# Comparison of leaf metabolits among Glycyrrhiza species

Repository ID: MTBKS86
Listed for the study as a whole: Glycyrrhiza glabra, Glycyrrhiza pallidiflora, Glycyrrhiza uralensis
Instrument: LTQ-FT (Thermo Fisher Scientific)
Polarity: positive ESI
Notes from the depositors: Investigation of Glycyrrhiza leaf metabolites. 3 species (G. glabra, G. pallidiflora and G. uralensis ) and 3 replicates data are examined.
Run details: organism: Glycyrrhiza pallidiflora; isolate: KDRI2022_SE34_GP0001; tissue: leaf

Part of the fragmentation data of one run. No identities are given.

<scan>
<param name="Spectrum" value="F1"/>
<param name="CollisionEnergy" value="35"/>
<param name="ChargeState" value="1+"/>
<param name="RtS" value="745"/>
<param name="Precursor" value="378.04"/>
<mz>309.98</mz>
<ab>999</ab>
</scan>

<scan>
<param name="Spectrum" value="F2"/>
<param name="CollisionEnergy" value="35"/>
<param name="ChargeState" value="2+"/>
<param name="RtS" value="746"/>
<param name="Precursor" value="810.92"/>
<mz>666.02 679.80 680.49 722.44 723.07 736.58 737.44 788.16 1164.55 1165.57</mz>
<ab>154 291 252 77 77 999 82 175 183 96</ab>
</scan>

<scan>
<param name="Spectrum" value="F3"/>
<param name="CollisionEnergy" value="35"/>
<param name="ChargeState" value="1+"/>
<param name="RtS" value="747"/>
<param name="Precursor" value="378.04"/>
<mz>309.97</mz>
<ab>999</ab>
</scan>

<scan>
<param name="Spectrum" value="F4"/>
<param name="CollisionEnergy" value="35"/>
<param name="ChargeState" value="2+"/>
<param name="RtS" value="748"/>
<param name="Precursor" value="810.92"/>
<mz>665.88 680.09 722.64 736.37 737.01 788.17 793.26 1065.47 1164.51 1165.54</mz>
<ab>152 870 229 999 727 279 120 120 288 150</ab>
</scan>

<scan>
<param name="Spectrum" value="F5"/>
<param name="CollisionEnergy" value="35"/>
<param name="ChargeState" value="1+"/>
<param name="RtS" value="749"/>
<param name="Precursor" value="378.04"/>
<mz>309.98</mz>
<ab>999</ab>
</scan>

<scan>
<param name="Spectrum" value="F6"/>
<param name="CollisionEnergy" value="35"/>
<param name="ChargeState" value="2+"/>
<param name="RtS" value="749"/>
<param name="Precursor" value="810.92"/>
<mz>666.08 679.85 680.50 722.40 736.59 788.11 793.66 1164.56 1165.57 1221.52</mz>
<ab>137 366 230 89 999 181 81 166 101 81</ab>
</scan>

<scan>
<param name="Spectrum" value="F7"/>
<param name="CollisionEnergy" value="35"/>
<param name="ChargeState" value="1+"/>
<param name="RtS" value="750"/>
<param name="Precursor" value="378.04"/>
<mz>309.95</mz>
<ab>999</ab>
</scan>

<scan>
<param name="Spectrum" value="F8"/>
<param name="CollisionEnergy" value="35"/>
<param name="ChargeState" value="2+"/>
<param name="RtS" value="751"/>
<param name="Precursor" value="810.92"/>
<mz>666.08 680.07 722.61 736.56 737.55 788.10 793.28 1065.46 1164.55 1165.58</mz>
<ab>126 531 119 999 102 180 83 82 189 95</ab>
</scan>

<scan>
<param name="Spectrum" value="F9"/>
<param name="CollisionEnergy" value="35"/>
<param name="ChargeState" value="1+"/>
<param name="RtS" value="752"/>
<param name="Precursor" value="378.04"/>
<mz>309.96</mz>
<ab>999</ab>
</scan>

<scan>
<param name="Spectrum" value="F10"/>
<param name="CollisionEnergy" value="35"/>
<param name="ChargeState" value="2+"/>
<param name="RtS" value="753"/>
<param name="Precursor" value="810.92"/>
<mz>665.89 679.85 680.48 736.58 788.15 793.17 1065.48 1164.53 1165.54 1221.60</mz>
<ab>91 346 233 999 170 79 72 170 87 79</ab>
</scan>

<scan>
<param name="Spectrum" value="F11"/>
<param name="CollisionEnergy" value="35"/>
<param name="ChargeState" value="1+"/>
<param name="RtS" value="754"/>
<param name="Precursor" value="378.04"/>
<mz>310.00</mz>
<ab>999</ab>
</scan>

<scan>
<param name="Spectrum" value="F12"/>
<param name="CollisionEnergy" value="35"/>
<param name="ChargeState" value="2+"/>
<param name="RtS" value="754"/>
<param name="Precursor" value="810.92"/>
<mz>666.06 679.85 680.49 722.35 736.58 737.46 788.12 1065.47 1164.53 1165.55</mz>
<ab>136 336 209 82 999 80 161 77 172 92</ab>
</scan>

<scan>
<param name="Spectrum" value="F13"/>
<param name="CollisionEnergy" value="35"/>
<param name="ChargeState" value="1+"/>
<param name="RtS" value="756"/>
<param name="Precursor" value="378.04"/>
<mz>309.96</mz>
<ab>999</ab>
</scan>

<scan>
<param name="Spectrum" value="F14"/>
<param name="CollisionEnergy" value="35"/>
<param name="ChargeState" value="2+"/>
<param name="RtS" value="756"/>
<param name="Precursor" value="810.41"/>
<mz>666.10 679.84 680.45 722.64 736.58 737.46 788.08 1065.51 1164.54 1165.56</mz>
<ab>132 290 278 140 999 72 213 73 181 91</ab>
</scan>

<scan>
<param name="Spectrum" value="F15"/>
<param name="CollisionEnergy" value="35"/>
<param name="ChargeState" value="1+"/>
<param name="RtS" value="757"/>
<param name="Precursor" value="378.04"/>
<mz>309.95</mz>
<ab>999</ab>
</scan>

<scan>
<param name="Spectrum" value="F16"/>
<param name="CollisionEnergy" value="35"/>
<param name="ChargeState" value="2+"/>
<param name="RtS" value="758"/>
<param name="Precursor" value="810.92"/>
<mz>666.07 680.08 722.41 736.60 737.47 788.08 1065.52 1164.53 1165.56 1221.57</mz>
<ab>136 508 87 999 82 196 79 176 77 72</ab>
</scan>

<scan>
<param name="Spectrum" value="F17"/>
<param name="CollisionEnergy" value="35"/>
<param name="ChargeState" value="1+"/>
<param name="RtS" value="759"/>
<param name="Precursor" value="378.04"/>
<mz>309.96</mz>
<ab>999</ab>
</scan>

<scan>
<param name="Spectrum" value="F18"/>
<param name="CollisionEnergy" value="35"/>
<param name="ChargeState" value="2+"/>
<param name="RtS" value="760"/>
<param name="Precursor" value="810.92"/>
<mz>666.11 679.86 680.52 722.61 736.59 737.47 788.12 1164.54 1165.58 1221.60</mz>
<ab>156 348 228 130 999 90 180 158 82 79</ab>
</scan>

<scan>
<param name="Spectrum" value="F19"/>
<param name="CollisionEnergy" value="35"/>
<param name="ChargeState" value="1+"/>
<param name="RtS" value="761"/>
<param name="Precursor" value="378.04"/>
<mz>309.97</mz>
<ab>999</ab>
</scan>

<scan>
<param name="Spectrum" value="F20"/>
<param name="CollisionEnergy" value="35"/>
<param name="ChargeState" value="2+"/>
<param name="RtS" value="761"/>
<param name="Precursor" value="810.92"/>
<mz>665.88 679.81 680.45 722.39 736.37 737.00 788.10 1065.45 1164.53 1165.56</mz>
<ab>144 486 430 144 999 738 352 128 293 166</ab>
</scan>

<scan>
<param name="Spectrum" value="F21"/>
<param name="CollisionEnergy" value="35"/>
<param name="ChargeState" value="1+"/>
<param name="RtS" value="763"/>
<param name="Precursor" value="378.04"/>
<mz>309.97</mz>
<ab>999</ab>
</scan>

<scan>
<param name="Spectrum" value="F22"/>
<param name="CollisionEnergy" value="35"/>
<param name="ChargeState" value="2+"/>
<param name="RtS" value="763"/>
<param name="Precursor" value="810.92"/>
<mz>666.57 679.80 680.46 723.00 736.35 737.02 788.14 793.62 1164.56 1165.54</mz>
<ab>143 523 476 158 999 863 326 146 288 152</ab>
</scan>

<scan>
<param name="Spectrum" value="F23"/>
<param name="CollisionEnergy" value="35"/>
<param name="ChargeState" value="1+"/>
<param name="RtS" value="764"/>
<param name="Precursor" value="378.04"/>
<mz>309.99</mz>
<ab>999</ab>
</scan>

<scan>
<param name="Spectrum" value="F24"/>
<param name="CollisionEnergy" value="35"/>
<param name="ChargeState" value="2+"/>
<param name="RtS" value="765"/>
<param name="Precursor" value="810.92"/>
<mz>666.09 680.05 722.63 736.36 736.99 788.13 793.59 1065.45 1164.54 1165.56</mz>
<ab>224 823 219 999 701 279 129 124 289 139</ab>
</scan>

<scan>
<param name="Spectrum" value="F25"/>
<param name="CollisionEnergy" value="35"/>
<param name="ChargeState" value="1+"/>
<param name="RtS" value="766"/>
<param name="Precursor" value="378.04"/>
<mz>309.97</mz>
<ab>999</ab>
</scan>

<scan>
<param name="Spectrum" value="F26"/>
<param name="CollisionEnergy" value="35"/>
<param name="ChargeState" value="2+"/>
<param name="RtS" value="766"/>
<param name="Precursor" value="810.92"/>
<mz>666.07 680.04 722.61 736.60 737.45 787.84 788.54 793.21 1164.51 1165.55</mz>
<ab>129 534 128 999 93 114 94 86 187 92</ab>
</scan>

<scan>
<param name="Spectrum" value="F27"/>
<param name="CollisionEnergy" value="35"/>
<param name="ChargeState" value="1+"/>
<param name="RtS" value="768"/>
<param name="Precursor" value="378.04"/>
<mz>309.96</mz>
<ab>999</ab>
</scan>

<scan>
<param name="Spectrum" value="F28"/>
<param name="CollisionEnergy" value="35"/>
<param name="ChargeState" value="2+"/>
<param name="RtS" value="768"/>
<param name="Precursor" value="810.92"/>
<mz>680.06 722.61 736.58 737.44 788.10 793.26 1065.49 1164.59 1165.53 1221.55</mz>
<ab>547 152 999 81 220 92 80 166 95 80</ab>
</scan>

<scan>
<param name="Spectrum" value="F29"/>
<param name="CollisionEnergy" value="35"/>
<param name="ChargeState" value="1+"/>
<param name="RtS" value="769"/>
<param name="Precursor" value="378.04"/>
<mz>310.00</mz>
<ab>999</ab>
</scan>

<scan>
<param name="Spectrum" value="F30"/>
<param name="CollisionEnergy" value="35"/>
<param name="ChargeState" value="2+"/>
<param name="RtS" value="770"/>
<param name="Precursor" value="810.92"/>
<mz>666.10 679.80 680.48 722.56 736.35 737.03 788.12 793.62 1164.53 1165.59</mz>
<ab>203 542 444 234 999 787 336 139 284 146</ab>
</scan>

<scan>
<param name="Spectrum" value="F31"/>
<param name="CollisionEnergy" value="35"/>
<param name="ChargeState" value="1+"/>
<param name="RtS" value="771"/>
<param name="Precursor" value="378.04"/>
<mz>309.97</mz>
<ab>999</ab>
</scan>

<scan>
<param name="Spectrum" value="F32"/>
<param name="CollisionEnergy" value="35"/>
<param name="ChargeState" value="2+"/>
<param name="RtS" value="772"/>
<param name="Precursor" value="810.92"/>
<mz>666.08 680.08 722.62 736.35 737.02 788.14 1065.45 1164.52 1165.60 1221.58</mz>
<ab>196 804 200 999 794 267 122 263 138 117</ab>
</scan>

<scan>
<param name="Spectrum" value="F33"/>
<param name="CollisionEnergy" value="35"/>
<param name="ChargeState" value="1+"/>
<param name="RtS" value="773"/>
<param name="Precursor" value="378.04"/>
<mz>309.98</mz>
<ab>999</ab>
</scan>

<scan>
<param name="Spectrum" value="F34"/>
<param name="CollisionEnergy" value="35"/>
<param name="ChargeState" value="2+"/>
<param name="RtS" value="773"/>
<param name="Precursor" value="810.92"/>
<mz>666.05 679.83 680.48 722.62 736.57 737.40 787.88 788.53 1164.52 1165.53</mz>
<ab>148 316 271 143 999 94 120 94 195 82</ab>
</scan>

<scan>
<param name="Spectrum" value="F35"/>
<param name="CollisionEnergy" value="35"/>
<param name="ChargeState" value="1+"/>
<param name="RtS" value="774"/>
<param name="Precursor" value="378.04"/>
<mz>309.97</mz>
<ab>999</ab>
</scan>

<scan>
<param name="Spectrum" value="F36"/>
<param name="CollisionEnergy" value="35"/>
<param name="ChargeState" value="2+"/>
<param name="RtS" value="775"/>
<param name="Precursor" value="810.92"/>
<mz>666.08 679.81 680.47 722.38 736.58 737.48 788.13 793.20 1164.55 1165.59</mz>
<ab>133 325 281 86 999 111 168 83 176 93</ab>
</scan>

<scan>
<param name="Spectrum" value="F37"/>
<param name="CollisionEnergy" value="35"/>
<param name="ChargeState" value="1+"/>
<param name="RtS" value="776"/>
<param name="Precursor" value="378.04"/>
<mz>309.96</mz>
<ab>999</ab>
</scan>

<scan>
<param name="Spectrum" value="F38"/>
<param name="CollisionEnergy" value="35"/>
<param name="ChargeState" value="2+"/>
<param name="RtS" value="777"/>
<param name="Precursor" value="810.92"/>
<mz>666.10 679.83 680.46 722.61 736.31 736.99 788.12 1164.56 1165.54 1221.58</mz>
<ab>233 514 406 268 999 877 323 286 157 126</ab>
</scan>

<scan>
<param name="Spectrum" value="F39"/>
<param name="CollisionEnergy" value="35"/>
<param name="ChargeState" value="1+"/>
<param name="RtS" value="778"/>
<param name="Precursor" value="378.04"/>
<mz>310.00</mz>
<ab>999</ab>
</scan>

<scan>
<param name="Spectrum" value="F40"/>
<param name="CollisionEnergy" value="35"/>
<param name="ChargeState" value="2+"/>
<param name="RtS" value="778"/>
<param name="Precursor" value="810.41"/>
<mz>679.86 680.52 722.45 736.38 737.01 787.95 788.59 793.27 1164.54 1165.56</mz>
<ab>521 399 130 999 797 239 138 131 341 133</ab>
</scan>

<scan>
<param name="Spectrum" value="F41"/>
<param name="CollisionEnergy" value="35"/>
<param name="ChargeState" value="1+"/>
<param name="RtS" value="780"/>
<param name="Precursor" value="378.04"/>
<mz>309.95</mz>
<ab>999</ab>
</scan>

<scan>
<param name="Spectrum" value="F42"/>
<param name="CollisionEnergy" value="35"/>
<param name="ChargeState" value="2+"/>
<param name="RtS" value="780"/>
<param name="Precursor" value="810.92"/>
<mz>665.87 680.07 722.64 736.57 737.48 788.08 793.16 1065.49 1164.53 1165.57</mz>
<ab>97 521 137 999 84 159 82 78 180 90</ab>
</scan>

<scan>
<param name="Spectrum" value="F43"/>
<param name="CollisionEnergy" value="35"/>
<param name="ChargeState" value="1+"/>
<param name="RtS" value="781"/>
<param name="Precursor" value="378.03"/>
<mz>309.97</mz>
<ab>999</ab>
</scan>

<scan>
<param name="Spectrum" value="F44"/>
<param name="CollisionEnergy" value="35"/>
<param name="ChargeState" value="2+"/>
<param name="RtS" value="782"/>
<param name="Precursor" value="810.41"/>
<mz>666.11 680.07 722.61 736.60 737.46 788.16 793.14 1065.50 1164.56 1165.57</mz>
<ab>135 503 121 999 97 212 76 63 166 93</ab>
</scan>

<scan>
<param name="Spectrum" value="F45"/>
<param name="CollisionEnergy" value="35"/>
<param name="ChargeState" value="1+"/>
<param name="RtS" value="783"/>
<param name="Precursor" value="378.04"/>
<mz>309.97</mz>
<ab>999</ab>
</scan>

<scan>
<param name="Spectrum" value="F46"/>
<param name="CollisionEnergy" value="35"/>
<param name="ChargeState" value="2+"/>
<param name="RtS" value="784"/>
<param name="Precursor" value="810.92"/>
<mz>666.02 680.04 723.11 736.39 737.00 788.05 793.23 1164.56 1165.60 1221.54</mz>
<ab>194 847 129 999 695 269 130 300 140 127</ab>
</scan>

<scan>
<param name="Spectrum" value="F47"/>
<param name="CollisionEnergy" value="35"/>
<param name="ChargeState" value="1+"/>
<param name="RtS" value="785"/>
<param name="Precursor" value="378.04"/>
<mz>309.97</mz>
<ab>999</ab>
</scan>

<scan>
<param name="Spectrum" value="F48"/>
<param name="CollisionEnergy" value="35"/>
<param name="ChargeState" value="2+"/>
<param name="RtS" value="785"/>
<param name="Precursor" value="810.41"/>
<mz>666.08 680.06 722.40 723.09 736.59 737.45 788.11 1065.52 1164.52 1165.58</mz>
<ab>120 532 80 72 999 70 166 79 156 89</ab>
</scan>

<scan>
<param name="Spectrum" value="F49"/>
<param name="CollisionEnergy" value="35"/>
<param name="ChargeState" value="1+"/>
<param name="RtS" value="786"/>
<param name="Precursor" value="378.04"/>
<mz>309.99</mz>
<ab>999</ab>
</scan>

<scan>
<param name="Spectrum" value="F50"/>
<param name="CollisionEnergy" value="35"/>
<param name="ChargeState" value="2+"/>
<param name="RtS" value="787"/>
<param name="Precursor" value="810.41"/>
<mz>665.85 679.84 680.53 722.64 736.39 737.01 788.10 1065.46 1164.54 1165.58</mz>
<ab>119 531 346 200 999 681 273 134 274 144</ab>
</scan>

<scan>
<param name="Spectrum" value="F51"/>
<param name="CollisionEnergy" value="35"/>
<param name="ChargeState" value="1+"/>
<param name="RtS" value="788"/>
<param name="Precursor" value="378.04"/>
<mz>309.96</mz>
<ab>999</ab>
</scan>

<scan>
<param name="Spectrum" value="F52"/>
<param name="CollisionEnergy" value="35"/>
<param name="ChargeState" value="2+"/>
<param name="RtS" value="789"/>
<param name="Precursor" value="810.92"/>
<mz>666.10 679.85 680.50 722.63 736.58 788.10 1065.53 1164.54 1165.54 1221.62</mz>
<ab>138 329 220 129 999 198 76 156 89 67</ab>
</scan>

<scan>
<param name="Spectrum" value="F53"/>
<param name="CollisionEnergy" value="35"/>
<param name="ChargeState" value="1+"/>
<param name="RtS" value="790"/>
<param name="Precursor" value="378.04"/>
<mz>309.97</mz>
<ab>999</ab>
</scan>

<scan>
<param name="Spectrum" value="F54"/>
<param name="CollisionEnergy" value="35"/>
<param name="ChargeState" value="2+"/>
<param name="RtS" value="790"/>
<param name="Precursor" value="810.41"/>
<mz>666.07 679.81 680.51 723.05 736.56 788.10 793.58 1065.45 1164.48 1165.53</mz>
<ab>134 321 254 88 999 183 84 98 164 90</ab>
</scan>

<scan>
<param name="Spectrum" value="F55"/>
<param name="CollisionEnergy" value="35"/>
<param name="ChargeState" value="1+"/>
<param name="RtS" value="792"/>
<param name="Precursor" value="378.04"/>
<mz>309.96</mz>
<ab>999</ab>
</scan>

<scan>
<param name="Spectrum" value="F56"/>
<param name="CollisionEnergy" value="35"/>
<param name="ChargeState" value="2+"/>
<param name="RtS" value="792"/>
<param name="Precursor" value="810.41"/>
<mz>665.91 666.54 680.07 722.61 736.38 737.04 787.90 788.54 1164.52 1165.54</mz>
<ab>132 134 803 213 999 831 151 152 267 134</ab>
</scan>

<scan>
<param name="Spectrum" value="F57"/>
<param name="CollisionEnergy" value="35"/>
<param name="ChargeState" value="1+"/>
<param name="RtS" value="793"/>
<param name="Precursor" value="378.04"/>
<mz>309.97</mz>
<ab>999</ab>
</scan>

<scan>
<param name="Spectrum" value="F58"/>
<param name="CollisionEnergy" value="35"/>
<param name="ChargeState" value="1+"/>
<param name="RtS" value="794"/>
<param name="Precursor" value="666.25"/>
<mz>210.28 285.02 458.93 486.04 496.14 516.43 517.07 647.26 648.15 648.83</mz>
<ab>123 249 524 107 122 196 108 107 413 999</ab>
</scan>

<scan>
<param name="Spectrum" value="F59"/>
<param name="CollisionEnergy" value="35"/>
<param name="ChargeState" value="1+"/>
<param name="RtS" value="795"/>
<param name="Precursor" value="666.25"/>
<mz>285.08 339.05 458.75 486.10 496.24 516.69 631.16 647.24 648.16 648.83</mz>
<ab>113 89 261 105 100 136 100 131 164 999</ab>
</scan>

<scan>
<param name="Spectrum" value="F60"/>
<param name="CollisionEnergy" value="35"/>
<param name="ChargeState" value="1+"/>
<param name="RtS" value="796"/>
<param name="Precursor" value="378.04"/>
<mz>309.95</mz>
<ab>999</ab>
</scan>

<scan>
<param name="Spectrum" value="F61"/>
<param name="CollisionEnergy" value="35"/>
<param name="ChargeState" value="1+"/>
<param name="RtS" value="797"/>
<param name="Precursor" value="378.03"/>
<mz>309.97</mz>
<ab>999</ab>
</scan>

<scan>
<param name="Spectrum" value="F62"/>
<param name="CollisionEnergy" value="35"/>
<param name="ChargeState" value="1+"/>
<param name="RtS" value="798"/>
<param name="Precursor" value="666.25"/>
<mz>284.98 338.70 458.62 486.40 516.52 533.30 639.39 647.27 648.42 649.17</mz>
<ab>163 116 303 117 279 165 155 169 999 387</ab>
</scan>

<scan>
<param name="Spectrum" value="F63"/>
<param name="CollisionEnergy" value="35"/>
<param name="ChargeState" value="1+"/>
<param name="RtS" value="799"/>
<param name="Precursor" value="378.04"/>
<mz>309.94</mz>
<ab>999</ab>
</scan>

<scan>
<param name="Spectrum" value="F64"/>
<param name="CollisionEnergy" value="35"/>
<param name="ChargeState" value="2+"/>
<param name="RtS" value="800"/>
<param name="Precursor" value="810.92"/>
<mz>666.06 679.79 680.46 736.59 737.50 787.85 788.53 793.71 1164.55 1165.56</mz>
<ab>123 347 239 999 102 95 123 95 165 93</ab>
</scan>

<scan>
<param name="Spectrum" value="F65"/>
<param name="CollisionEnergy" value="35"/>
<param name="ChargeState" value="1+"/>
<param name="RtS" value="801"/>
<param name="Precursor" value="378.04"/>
<mz>309.99</mz>
<ab>999</ab>
</scan>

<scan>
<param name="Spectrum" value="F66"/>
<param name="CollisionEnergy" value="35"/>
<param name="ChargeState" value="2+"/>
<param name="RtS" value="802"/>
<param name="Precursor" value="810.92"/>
<mz>666.16 680.08 722.61 736.39 737.02 788.11 793.21 1164.54 1165.57 1221.56</mz>
<ab>227 774 199 999 679 305 138 232 136 113</ab>
</scan>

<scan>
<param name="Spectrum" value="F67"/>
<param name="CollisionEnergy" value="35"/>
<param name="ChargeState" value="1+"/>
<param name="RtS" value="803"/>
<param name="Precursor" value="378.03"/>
<mz>309.98</mz>
<ab>999</ab>
</scan>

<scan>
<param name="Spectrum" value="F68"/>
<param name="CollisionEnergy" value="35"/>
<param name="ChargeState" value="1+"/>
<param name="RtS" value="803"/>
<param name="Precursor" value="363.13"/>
<mz>165.09 166.15 185.01 201.11 271.75 302.97 317.18 327.14 331.18 354.09</mz>
<ab>170 355 999 878 122 173 173 92 192 330</ab>
</scan>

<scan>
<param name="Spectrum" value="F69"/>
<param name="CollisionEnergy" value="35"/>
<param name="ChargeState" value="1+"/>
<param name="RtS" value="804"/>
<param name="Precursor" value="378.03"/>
<mz>309.97</mz>
<ab>999</ab>
</scan>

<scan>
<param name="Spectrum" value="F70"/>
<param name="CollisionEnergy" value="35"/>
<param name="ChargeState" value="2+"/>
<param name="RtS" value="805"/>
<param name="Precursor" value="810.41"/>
<mz>679.83 680.45 722.60 736.38 737.01 787.88 788.63 793.18 1164.51 1165.53</mz>
<ab>511 458 222 999 741 166 164 128 277 153</ab>
</scan>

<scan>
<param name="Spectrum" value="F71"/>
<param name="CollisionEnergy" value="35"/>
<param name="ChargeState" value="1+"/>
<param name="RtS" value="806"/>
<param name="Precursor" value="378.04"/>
<mz>309.98</mz>
<ab>999</ab>
</scan>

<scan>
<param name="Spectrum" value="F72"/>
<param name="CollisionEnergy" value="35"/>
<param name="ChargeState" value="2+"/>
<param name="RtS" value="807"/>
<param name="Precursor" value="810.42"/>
<mz>666.11 680.07 723.04 736.59 737.46 787.89 788.62 793.23 1164.57 1165.56</mz>
<ab>123 548 82 999 95 145 83 92 196 108</ab>
</scan>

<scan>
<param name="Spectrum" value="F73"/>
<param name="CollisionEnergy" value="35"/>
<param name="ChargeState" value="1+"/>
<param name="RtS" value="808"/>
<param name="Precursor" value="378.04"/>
<mz>309.98</mz>
<ab>999</ab>
</scan>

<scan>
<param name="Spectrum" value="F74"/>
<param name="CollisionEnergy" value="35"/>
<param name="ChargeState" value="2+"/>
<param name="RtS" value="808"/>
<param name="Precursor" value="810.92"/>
<mz>666.07 679.86 680.49 722.42 736.58 737.44 787.89 788.51 1164.50 1165.59</mz>
<ab>131 337 221 77 999 81 107 108 169 87</ab>
</scan>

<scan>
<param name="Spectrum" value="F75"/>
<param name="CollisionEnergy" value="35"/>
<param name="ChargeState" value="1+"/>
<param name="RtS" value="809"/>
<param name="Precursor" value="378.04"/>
<mz>309.97</mz>
<ab>999</ab>
</scan>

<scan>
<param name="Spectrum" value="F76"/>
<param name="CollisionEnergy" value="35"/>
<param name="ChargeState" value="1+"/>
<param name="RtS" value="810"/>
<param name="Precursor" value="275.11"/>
<mz>96.17 113.11 185.20 196.25 203.04 208.79 229.39 230.20 247.27 257.09</mz>
<ab>40 161 999 49 40 131 106 169 65 368</ab>
</scan>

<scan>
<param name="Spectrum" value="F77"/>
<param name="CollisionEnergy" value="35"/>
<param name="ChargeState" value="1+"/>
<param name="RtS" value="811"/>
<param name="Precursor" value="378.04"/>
<mz>309.97</mz>
<ab>999</ab>
</scan>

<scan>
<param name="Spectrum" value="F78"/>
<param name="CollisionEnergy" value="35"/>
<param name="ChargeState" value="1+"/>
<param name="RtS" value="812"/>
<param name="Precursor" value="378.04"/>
<mz>310.01</mz>
<ab>999</ab>
</scan>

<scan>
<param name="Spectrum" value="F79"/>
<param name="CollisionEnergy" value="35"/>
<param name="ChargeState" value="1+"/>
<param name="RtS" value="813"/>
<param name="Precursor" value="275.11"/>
<mz>113.14 185.05 214.21 214.98 229.62 246.99 254.32 256.97 266.36 268.99</mz>
<ab>232 999 83 124 256 100 86 315 178 94</ab>
</scan>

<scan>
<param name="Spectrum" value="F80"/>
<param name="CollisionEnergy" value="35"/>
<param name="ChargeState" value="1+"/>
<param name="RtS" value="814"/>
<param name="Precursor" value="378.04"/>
<mz>309.96</mz>
<ab>999</ab>
</scan>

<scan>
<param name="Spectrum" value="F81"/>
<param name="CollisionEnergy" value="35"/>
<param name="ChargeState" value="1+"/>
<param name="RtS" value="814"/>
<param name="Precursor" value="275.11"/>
<mz>113.12 142.92 185.15 186.07 203.10 209.03 229.06 243.18 257.10 266.28</mz>
<ab>66 62 999 66 77 78 106 80 503 246</ab>
</scan>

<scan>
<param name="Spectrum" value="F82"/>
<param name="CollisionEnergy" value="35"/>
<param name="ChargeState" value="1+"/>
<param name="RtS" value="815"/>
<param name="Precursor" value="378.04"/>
<mz>309.99</mz>
<ab>999</ab>
</scan>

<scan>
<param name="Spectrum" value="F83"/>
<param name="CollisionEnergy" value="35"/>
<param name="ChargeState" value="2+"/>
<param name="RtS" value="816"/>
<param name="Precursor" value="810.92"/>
<mz>666.07 680.04 722.67 736.58 737.45 788.08 1065.49 1164.56 1165.57 1221.56</mz>
<ab>141 521 156 999 76 200 68 178 99 70</ab>
</scan>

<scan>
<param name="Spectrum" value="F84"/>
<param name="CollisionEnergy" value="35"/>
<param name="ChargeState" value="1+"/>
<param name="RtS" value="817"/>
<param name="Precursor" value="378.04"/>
<mz>309.98</mz>
<ab>999</ab>
</scan>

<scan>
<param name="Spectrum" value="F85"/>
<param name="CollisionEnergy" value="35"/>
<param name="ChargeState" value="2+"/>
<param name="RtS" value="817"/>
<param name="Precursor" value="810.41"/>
<mz>666.03 679.80 680.47 722.67 736.38 737.00 788.12 793.58 1164.53 1165.53</mz>
<ab>201 527 425 196 999 715 304 141 291 137</ab>
</scan>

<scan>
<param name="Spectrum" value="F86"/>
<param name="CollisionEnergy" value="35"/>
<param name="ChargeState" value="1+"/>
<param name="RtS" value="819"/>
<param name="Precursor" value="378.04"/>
<mz>310.00</mz>
<ab>999</ab>
</scan>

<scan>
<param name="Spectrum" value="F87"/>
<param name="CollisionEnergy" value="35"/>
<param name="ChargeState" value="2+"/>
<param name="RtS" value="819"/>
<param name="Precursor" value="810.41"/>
<mz>665.86 666.53 680.07 736.58 737.45 788.09 793.28 1065.48 1164.55 1165.55</mz>
<ab>87 78 519 999 81 168 73 73 156 88</ab>
</scan>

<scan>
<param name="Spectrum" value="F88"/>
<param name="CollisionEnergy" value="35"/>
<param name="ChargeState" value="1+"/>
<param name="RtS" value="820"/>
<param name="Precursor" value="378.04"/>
<mz>309.98</mz>
<ab>999</ab>
</scan>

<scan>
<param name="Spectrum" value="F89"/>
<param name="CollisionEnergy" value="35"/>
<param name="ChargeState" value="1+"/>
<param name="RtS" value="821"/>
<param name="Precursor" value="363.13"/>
<mz>165.15 166.08 185.11 201.13 271.51 281.73 317.06 331.14 345.24 354.13</mz>
<ab>115 144 694 999 65 104 93 124 70 83</ab>
</scan>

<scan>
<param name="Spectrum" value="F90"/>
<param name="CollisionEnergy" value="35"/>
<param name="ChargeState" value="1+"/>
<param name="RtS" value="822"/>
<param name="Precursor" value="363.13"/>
<mz>165.08 166.20 185.11 201.17 271.49 272.30 273.13 282.16 331.28 345.22</mz>
<ab>74 122 776 999 83 40 99 51 142 107</ab>
</scan>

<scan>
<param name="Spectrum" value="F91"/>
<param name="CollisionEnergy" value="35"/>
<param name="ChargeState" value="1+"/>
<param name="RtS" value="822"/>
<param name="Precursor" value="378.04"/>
<mz>310.00</mz>
<ab>999</ab>
</scan>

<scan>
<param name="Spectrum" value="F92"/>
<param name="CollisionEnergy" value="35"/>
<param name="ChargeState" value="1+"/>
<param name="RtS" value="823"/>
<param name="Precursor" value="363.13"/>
<mz>165.99 185.03 201.04 271.49 273.34 282.09 317.22 319.38 330.99 344.83</mz>
<ab>119 886 999 90 139 84 93 69 158 137</ab>
</scan>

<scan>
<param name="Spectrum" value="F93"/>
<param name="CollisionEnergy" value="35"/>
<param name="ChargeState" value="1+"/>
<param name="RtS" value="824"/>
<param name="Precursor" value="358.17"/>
<mz>179.01 308.94 339.97 340.77</mz>
<ab>20 999 138 734</ab>
</scan>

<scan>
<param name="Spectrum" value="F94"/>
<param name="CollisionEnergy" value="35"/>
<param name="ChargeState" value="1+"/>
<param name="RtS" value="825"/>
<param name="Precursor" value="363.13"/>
<mz>165.33 166.13 185.13 201.19 203.12 271.48 281.64 324.53 331.17 345.27</mz>
<ab>53 102 735 999 41 129 93 46 169 70</ab>
</scan>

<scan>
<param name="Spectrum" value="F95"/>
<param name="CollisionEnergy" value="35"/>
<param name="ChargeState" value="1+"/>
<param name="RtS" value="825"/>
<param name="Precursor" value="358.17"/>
<mz>178.84 308.96 339.97 340.76</mz>
<ab>24 999 119 810</ab>
</scan>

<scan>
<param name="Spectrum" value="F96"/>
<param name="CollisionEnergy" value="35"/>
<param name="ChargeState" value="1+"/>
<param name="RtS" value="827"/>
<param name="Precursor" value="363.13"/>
<mz>166.13 185.11 201.14 273.20 282.11 300.98 317.20 331.05 345.28 354.32</mz>
<ab>123 999 931 157 72 78 102 81 109 72</ab>
</scan>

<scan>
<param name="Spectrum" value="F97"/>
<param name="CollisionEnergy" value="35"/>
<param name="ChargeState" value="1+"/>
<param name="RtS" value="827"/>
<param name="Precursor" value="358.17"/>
<mz>179.02 196.17 277.09 309.03 311.99 339.33 340.69 349.51</mz>
<ab>27 38 21 999 26 41 955 26</ab>
</scan>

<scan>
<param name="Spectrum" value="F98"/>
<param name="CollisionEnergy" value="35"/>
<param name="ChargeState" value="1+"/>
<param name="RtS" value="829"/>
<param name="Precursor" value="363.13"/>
<mz>165.08 166.01 185.11 201.14 271.29 278.99 287.30 317.09 327.52 345.21</mz>
<ab>43 66 756 999 114 48 46 53 100 72</ab>
</scan>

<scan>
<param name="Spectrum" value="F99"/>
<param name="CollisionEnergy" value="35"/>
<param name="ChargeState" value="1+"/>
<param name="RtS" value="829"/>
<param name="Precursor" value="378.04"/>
<mz>310.00</mz>
<ab>999</ab>
</scan>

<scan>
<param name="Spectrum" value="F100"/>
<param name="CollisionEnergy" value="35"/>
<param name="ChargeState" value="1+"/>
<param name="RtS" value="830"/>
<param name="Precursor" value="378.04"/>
<mz>309.94</mz>
<ab>999</ab>
</scan>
